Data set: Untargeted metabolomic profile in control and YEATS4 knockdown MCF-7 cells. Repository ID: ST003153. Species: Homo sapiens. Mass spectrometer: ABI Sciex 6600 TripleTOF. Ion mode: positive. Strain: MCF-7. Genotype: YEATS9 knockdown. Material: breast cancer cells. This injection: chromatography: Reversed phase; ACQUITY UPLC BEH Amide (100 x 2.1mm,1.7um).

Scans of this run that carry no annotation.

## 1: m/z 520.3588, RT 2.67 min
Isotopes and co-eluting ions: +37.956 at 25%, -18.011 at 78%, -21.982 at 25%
60.083 1
86.100 1
87.047 1
89.063 2
104.112 1
125.002 1
133.090 1
136.065 4
159.034 1
184.079 100
258.120 1
337.285 1
461.272 2
496.370 1
502.340 2
520.364 3

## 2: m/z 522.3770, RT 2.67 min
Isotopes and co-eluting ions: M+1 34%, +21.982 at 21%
86.099 2
184.079 100
504.367 1
522.376 2

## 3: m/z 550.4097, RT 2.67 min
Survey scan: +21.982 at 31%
60.083 1
86.101 2
104.109 25
114.069 2
125.006 1
136.065 1
159.038 1
181.013 1
184.079 100
186.089 1
221.092 1
258.118 2
295.037 1
339.296 1
367.337 1
371.266 1
414.296 1
473.342 1
504.361 2
522.383 4
532.391 9
550.408 51

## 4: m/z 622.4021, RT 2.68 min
86.100 8
104.108 41
146.989 8
171.000 4
184.077 21
186.791 4
199.098 4
210.859 4
216.821 4
230.910 8
318.363 8
327.793 4
335.252 4
411.241 8
532.410 8
550.418 32
561.589 8
563.339 60
570.322 8
605.363 8
619.242 8
622.411 100

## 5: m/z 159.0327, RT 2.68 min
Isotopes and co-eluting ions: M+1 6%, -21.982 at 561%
53.013 1
55.031 21
65.016 3
67.031 14
76.928 1
82.041 39
83.024 2
92.025 17
93.011 3
94.042 37
110.038 85
119.039 92
120.023 5
130.061 1
131.074 1
137.049 100

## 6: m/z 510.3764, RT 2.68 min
57.035 2
119.041 3
136.067 100
184.079 2

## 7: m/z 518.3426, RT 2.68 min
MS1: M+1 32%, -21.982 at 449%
67.058 5
71.077 5
81.068 5
86.098 24
97.066 5
104.117 5
119.085 5
136.067 14
140.893 5
145.077 5
146.986 45
159.064 5
184.077 24
189.157 5
206.212 5
268.105 10
313.278 37
335.259 10
381.306 10
381.998 10
459.267 100
510.353 10

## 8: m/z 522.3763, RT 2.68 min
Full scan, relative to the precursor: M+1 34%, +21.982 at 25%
86.099 3
184.079 100
522.376 3

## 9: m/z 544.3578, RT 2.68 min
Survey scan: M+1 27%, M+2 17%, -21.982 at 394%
86.098 11
104.108 3
136.067 12
137.066 4
146.986 29
159.034 1
184.079 100
277.096 1
339.304 15
340.166 1
361.291 2
390.136 1
391.155 1
408.149 8
409.149 14
485.279 60
504.367 2
522.373 6
544.355 46

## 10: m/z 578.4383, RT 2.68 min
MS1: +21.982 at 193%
104.109 38
125.002 11
134.128 4
136.075 4
137.052 4
143.996 4
146.982 15
159.032 4
159.941 4
184.081 67
185.080 4
329.125 7
339.311 7
395.358 11
409.161 7
442.121 11
485.292 34
519.326 11
535.281 7
544.368 28
560.444 11
578.432 100

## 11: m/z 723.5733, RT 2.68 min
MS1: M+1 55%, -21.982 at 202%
86.100 2
104.109 2
167.117 1
176.000 1
178.976 1
181.028 1
181.999 1
184.077 7
185.080 1
187.089 1
191.994 1
221.845 1
345.012 2
380.848 1
391.000 1
527.406 2
540.486 7
560.444 2
578.449 10
587.165 5
664.496 29
723.569 100

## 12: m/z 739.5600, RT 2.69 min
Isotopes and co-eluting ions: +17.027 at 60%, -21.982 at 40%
86.098 23
144.915 8
153.877 8
162.961 8
169.952 8
193.238 8
199.155 8
249.219 8
257.092 8
257.214 8
310.021 8
339.091 8
341.043 8
349.189 8
424.655 15
453.514 15
493.406 15
540.493 15
556.472 23
664.492 30
680.477 71
723.573 100
